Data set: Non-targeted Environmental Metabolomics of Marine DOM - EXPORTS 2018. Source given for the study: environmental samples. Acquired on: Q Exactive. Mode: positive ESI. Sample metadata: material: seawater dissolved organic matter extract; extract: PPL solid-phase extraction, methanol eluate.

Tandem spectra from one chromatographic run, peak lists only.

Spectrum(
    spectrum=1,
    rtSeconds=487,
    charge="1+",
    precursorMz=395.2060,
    productMz=[121.1014, 133.1015, 165.0912, 171.1166, 201.0906, 217.1233, 229.1233, 257.1527, 285.1482, 317.1750, 331.1909, 349.2004, 377.2007, 395.2040],
    relInt=[293, 213, 254, 307, 197, 222, 222, 192, 228, 251, 262, 212, 252, 999]
)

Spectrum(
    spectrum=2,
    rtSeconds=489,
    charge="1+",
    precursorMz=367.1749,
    productMz=[95.0853, 123.0416, 123.0807, 137.0579, 161.0966, 215.1082, 229.1223, 237.1094, 243.1380, 289.1438, 303.1953, 317.1382, 335.1484, 367.1800],
    relInt=[220, 422, 248, 227, 219, 223, 224, 336, 245, 259, 207, 223, 210, 999]
)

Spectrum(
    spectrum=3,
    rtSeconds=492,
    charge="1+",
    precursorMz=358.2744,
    productMz=[109.1012, 123.0804, 163.0758, 207.1375, 221.1174, 231.1019, 249.1114, 277.1075, 281.1396, 291.1229, 309.1337, 323.1486, 341.1575, 358.2748],
    relInt=[70, 62, 69, 70, 64, 76, 85, 60, 64, 66, 130, 74, 74, 999]
)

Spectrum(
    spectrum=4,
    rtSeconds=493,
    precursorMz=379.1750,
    productMz=[107.0857, 121.1011, 171.1167, 173.0961, 213.1274, 241.1228, 255.1375, 301.1432, 315.1586, 319.1538, 347.1481, 361.1629, 361.2036, 379.1731],
    relInt=[111, 111, 110, 116, 109, 122, 121, 162, 120, 149, 192, 165, 246, 999]
)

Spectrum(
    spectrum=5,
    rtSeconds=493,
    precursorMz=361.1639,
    productMz=[171.1170, 173.0961, 183.1164, 215.1443, 233.1540, 241.1223, 255.1391, 283.1332, 301.1439, 315.1590, 329.1384, 343.1589, 343.1891, 361.1625],
    relInt=[70, 75, 73, 86, 91, 83, 76, 71, 91, 107, 79, 115, 125, 999]
)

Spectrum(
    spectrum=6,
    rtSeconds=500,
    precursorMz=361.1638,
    productMz=[97.0648, 241.1231, 255.1377, 269.1172, 269.1536, 283.1326, 283.1688, 297.1846, 301.1434, 315.1586, 329.1378, 343.1528, 343.1904, 361.1621],
    relInt=[78, 119, 102, 79, 84, 128, 85, 103, 105, 106, 117, 131, 179, 999]
)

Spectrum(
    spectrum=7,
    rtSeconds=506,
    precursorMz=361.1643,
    productMz=[149.0959, 171.1170, 227.1068, 255.1372, 269.1535, 283.1693, 297.1485, 297.1845, 301.1428, 315.1594, 329.1385, 343.1527, 343.1910, 361.1622],
    relInt=[55, 58, 57, 72, 78, 73, 58, 55, 73, 62, 74, 94, 113, 999]
)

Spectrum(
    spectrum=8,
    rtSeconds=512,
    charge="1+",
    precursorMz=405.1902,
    productMz=[107.0856, 109.0648, 119.0856, 121.1014, 149.0963, 183.1175, 199.1118, 313.1437, 327.1593, 359.1852, 373.1653, 387.1779, 387.2192, 405.1862],
    relInt=[61, 58, 64, 88, 56, 59, 57, 66, 83, 57, 97, 115, 71, 999]
)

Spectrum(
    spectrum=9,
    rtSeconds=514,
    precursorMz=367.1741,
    productMz=[107.0856, 109.0648, 119.0855, 121.1012, 123.0419, 123.0805, 133.1010, 137.0574, 193.0845, 215.1069, 237.1097, 307.1532, 335.1485, 367.1770],
    relInt=[95, 98, 105, 87, 231, 109, 91, 132, 102, 90, 221, 89, 103, 999]
)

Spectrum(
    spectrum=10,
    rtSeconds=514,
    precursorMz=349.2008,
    productMz=[119.0857, 157.1013, 229.1224, 243.1383, 271.1696, 285.1851, 289.1431, 303.1960, 313.1799, 317.1379, 317.1756, 331.1534, 331.1908, 349.1987],
    relInt=[189, 179, 198, 194, 293, 290, 226, 216, 218, 217, 183, 219, 327, 999]
)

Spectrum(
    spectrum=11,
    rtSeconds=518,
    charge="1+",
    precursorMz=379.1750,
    productMz=[107.0856, 157.1011, 259.1333, 269.1534, 283.1339, 301.1457, 301.1798, 315.1966, 319.1541, 329.1383, 343.1904, 347.1459, 361.2004, 379.1726],
    relInt=[131, 131, 164, 133, 139, 167, 140, 141, 200, 134, 136, 157, 199, 999]
)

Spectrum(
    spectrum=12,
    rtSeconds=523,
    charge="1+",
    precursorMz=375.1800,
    productMz=[119.0854, 123.0805, 171.1167, 255.1376, 283.1324, 297.1477, 311.1647, 315.1589, 325.1428, 329.1748, 343.1539, 357.1671, 357.2057, 375.1780],
    relInt=[77, 82, 74, 69, 65, 84, 61, 64, 62, 71, 67, 100, 78, 999]
)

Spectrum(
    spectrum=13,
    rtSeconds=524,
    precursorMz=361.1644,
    productMz=[107.0854, 171.1171, 199.1114, 213.1278, 241.1220, 283.1357, 283.1653, 297.1847, 311.1656, 329.1383, 329.1749, 343.1538, 343.1905, 361.1620],
    relInt=[99, 105, 108, 86, 119, 150, 135, 85, 84, 83, 84, 90, 118, 999]
)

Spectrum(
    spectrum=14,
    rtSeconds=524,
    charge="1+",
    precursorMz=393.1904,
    productMz=[97.0649, 123.0806, 133.1015, 173.0961, 189.0908, 255.1378, 269.1525, 283.1323, 301.1430, 315.1592, 343.1543, 361.1642, 375.1810, 393.1953],
    relInt=[185, 308, 195, 179, 177, 244, 178, 181, 200, 260, 202, 309, 217, 999]
)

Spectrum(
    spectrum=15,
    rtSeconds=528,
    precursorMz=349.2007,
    productMz=[135.0804, 145.1012, 159.1167, 161.0966, 229.1233, 271.1343, 271.1678, 285.1843, 289.1432, 303.1953, 313.1801, 317.1387, 331.1906, 349.1979],
    relInt=[315, 212, 221, 228, 233, 299, 331, 405, 242, 224, 358, 288, 626, 999]
)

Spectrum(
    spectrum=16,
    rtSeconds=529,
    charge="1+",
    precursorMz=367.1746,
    productMz=[95.0857, 109.0648, 121.0637, 123.0419, 123.0804, 135.0806, 137.0577, 173.0963, 179.0686, 237.1101, 289.1433, 332.1924, 335.1492, 367.1792],
    relInt=[230, 260, 235, 511, 329, 248, 273, 232, 234, 585, 238, 255, 246, 999]
)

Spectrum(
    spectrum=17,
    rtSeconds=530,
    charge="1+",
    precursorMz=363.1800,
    productMz=[90.9768, 123.0805, 159.1168, 171.1170, 225.1278, 243.1380, 257.1543, 271.1328, 285.1484, 303.1592, 331.1533, 345.1695, 345.2057, 363.1780],
    relInt=[232, 154, 134, 139, 142, 162, 161, 152, 213, 208, 261, 230, 143, 999]
)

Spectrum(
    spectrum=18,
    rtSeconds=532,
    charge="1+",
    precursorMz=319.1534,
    productMz=[107.0857, 145.1011, 171.1171, 177.0908, 185.1321, 192.1141, 213.1284, 241.1223, 259.1339, 273.1853, 287.1274, 301.1431, 301.1795, 319.1520],
    relInt=[121, 115, 132, 147, 108, 274, 123, 145, 214, 178, 212, 199, 238, 999]
)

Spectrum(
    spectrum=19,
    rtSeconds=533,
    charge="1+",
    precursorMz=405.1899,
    productMz=[95.0854, 97.0649, 107.0854, 119.0857, 123.0804, 157.1012, 161.0956, 221.1326, 239.1426, 327.1595, 369.1692, 373.1632, 387.1775, 405.1883],
    relInt=[82, 79, 77, 78, 96, 75, 68, 67, 66, 71, 74, 115, 115, 999]
)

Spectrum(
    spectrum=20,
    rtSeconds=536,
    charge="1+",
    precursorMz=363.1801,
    productMz=[90.9767, 95.0856, 107.0856, 119.0855, 159.1167, 243.1376, 257.1534, 285.1485, 303.1590, 317.1746, 331.1539, 345.1678, 345.2055, 363.1780],
    relInt=[190, 115, 135, 151, 117, 120, 125, 190, 176, 164, 192, 217, 118, 999]
)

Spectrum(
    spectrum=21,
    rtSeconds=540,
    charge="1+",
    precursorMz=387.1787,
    productMz=[95.0857, 97.0648, 99.0440, 107.0857, 119.0854, 123.0419, 123.0804, 147.0807, 159.1175, 197.0793, 355.1532, 369.1691, 369.2067, 387.1780],
    relInt=[65, 51, 43, 50, 48, 71, 72, 45, 44, 47, 60, 73, 47, 999]
)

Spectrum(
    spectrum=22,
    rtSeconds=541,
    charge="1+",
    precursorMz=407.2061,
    productMz=[95.0857, 109.0648, 121.1012, 123.0803, 161.0965, 175.1118, 241.1221, 269.1523, 283.1688, 297.1491, 311.1647, 371.1843, 375.1809, 389.2361],
    relInt=[810, 789, 850, 752, 791, 689, 707, 643, 828, 651, 644, 708, 999, 646]
)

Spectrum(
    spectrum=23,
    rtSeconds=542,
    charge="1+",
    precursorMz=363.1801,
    productMz=[90.9768, 119.0855, 123.0802, 133.1012, 158.9643, 219.0642, 225.1274, 285.1487, 285.1846, 303.1581, 331.1543, 345.1698, 345.2068, 363.1777],
    relInt=[245, 146, 131, 121, 127, 178, 129, 171, 123, 142, 212, 176, 146, 999]
)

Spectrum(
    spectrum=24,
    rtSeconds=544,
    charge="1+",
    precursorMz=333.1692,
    productMz=[119.0857, 145.1009, 159.1169, 171.1169, 199.1122, 241.1221, 255.1383, 273.1487, 273.1831, 301.1431, 301.1801, 315.1586, 315.1959, 333.1678],
    relInt=[151, 135, 143, 160, 144, 138, 186, 224, 212, 185, 153, 217, 250, 999]
)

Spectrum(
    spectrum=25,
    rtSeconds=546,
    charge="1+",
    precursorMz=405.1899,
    productMz=[81.0702, 97.0649, 109.0651, 119.0858, 121.1013, 123.0805, 133.1013, 145.1012, 149.0967, 171.1172, 369.1684, 373.1627, 387.2195, 405.1895],
    relInt=[74, 103, 69, 92, 82, 78, 79, 67, 81, 82, 68, 136, 70, 999]
)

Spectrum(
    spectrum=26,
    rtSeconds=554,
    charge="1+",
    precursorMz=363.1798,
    productMz=[90.9766, 99.0441, 158.9648, 243.1376, 257.1534, 271.1331, 285.1486, 285.1848, 303.1588, 331.1527, 331.1903, 345.1722, 345.2024, 363.1778],
    relInt=[201, 105, 117, 118, 99, 110, 183, 181, 112, 121, 103, 148, 146, 999]
)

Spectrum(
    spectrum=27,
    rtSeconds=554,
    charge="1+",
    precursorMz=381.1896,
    productMz=[95.0855, 97.0648, 119.0856, 121.1012, 123.0418, 123.0804, 133.1011, 135.0806, 193.0841, 209.0788, 229.1226, 237.1102, 271.1332, 381.1922],
    relInt=[192, 192, 189, 202, 295, 266, 225, 197, 410, 410, 198, 231, 184, 999]
)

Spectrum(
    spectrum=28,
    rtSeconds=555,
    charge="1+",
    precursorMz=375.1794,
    productMz=[93.0701, 121.0649, 121.1009, 123.0803, 135.0803, 159.1169, 241.1219, 297.1485, 297.1858, 311.2014, 343.1540, 357.1687, 357.2064, 375.1775],
    relInt=[102, 80, 87, 85, 91, 82, 80, 96, 89, 81, 116, 77, 152, 999]
)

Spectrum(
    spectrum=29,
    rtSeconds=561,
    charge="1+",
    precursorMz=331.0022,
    productMz=[98.9842, 116.9949, 174.9922, 176.9891, 225.1284, 271.1335, 271.1673, 285.1850, 299.1644, 313.1801],
    relInt=[999, 23, 73, 125, 21, 24, 30, 31, 20, 50]
)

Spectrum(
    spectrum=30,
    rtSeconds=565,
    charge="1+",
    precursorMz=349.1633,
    productMz=[107.0857, 109.0648, 119.0850, 159.1166, 171.1167, 211.1127, 229.1216, 271.1696, 289.1426, 289.1794, 317.1379, 331.1896, 332.1931, 349.1625],
    relInt=[123, 191, 146, 135, 122, 147, 153, 220, 146, 131, 263, 188, 166, 999]
)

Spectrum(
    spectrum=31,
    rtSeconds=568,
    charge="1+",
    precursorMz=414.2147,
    productMz=[97.0650, 99.0441, 109.0648, 113.0599, 123.0804, 135.0802, 333.1329, 347.0136, 347.1858, 365.0249, 365.1592, 373.1608, 373.1989, 414.2138],
    relInt=[326, 191, 205, 180, 210, 142, 145, 232, 138, 188, 197, 181, 153, 999]
)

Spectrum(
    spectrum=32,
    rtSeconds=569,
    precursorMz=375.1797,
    productMz=[95.0855, 97.0649, 107.0857, 109.0648, 119.0856, 123.0805, 159.1169, 203.1060, 297.1491, 313.1795, 315.1587, 343.1537, 357.2061, 375.1781],
    relInt=[66, 65, 71, 83, 74, 73, 73, 67, 68, 80, 93, 82, 85, 999]
)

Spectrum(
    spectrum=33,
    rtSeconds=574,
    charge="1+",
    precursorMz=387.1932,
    productMz=[83.0493, 101.0597, 175.0155, 227.0468, 231.0782, 275.0679, 331.1306],
    relInt=[121, 67, 611, 46, 90, 165, 999]
)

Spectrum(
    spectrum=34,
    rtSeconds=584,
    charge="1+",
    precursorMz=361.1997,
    productMz=[95.0856, 109.0647, 123.0805, 157.1010, 241.1221, 269.1164, 269.1536, 283.1697, 301.1425, 301.1793, 329.1382, 329.1745, 343.1900, 361.1987],
    relInt=[41, 46, 52, 48, 53, 48, 43, 58, 54, 59, 52, 105, 43, 999]
)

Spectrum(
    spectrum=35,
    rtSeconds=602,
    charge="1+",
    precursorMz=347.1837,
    productMz=[93.0702, 95.0857, 97.0650, 107.0854, 109.1013, 119.0857, 121.1013, 123.0806, 173.0963, 287.1640, 315.1583, 315.1960, 329.1738, 347.1824],
    relInt=[67, 81, 88, 111, 91, 102, 74, 81, 64, 96, 109, 67, 67, 999]
)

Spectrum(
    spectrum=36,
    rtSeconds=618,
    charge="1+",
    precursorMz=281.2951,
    productMz=[119.0854, 123.0804, 133.0648, 175.0754, 221.1344, 223.0943, 235.1123, 248.1199, 253.1582, 263.1432, 281.2953],
    relInt=[6, 7, 7, 163, 5, 8, 11, 9, 5, 160, 999]
)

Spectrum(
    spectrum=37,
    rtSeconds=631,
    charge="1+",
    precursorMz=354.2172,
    productMz=[95.0856, 97.0648, 99.0441, 123.0422, 123.0806, 125.0959, 178.1207, 192.0997, 241.1222, 301.1437, 313.1768, 313.2121, 318.2406, 354.2180],
    relInt=[36, 37, 36, 36, 33, 27, 27, 146, 103, 30, 56, 27, 999, 324]
)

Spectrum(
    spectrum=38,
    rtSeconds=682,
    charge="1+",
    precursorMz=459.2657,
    productMz=[123.0417, 137.0573, 179.0683, 181.0836, 197.0785, 211.0942, 237.1097, 291.0782, 347.1409, 403.2036, 459.2660],
    relInt=[117, 44, 20, 23, 46, 21, 41, 471, 428, 999, 118]
)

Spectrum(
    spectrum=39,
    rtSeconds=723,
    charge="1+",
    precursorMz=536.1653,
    productMz=[91.0574, 149.0449, 167.0555, 221.0844, 223.0639, 225.0430, 239.0951, 281.0509, 283.0306, 299.0619, 344.9765, 359.0285, 415.0368, 503.1071],
    relInt=[123, 116, 278, 26, 40, 43, 82, 100, 55, 999, 141, 91, 124, 39]
)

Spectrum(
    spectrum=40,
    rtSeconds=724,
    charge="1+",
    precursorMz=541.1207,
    productMz=[123.0417, 137.0575, 179.0679, 181.0836, 193.0833, 195.0993, 197.0783, 200.9522, 223.0941, 237.1097, 251.1247, 295.1498, 302.0605, 541.1207],
    relInt=[127, 38, 30, 54, 27, 36, 28, 107, 26, 57, 26, 38, 30, 999]
)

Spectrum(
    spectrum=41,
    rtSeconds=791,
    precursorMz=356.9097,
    productMz=[80.9481, 90.9767, 123.0415, 220.9346, 288.9223],
    relInt=[26, 999, 28, 756, 307]
)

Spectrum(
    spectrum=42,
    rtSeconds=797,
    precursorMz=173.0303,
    productMz=[90.9033, 97.0077, 99.0033, 122.0192, 131.9297, 132.0036, 149.9405, 150.0142, 173.0301],
    relInt=[47, 21, 109, 596, 42, 180, 132, 999, 36]
)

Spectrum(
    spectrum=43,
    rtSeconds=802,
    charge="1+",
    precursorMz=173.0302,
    productMz=[90.9033, 97.0076, 99.0032, 122.0192, 131.9298, 132.0035, 149.9405, 150.0142, 173.0299],
    relInt=[72, 23, 101, 581, 57, 175, 196, 999, 29]
)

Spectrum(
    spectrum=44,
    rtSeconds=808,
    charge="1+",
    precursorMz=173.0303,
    productMz=[90.9033, 97.0077, 99.0033, 122.0193, 131.9298, 132.0036, 148.9772, 149.9405, 149.9805, 150.0143, 167.9511, 173.0302],
    relInt=[106, 22, 111, 590, 91, 176, 22, 300, 26, 999, 29, 23]
)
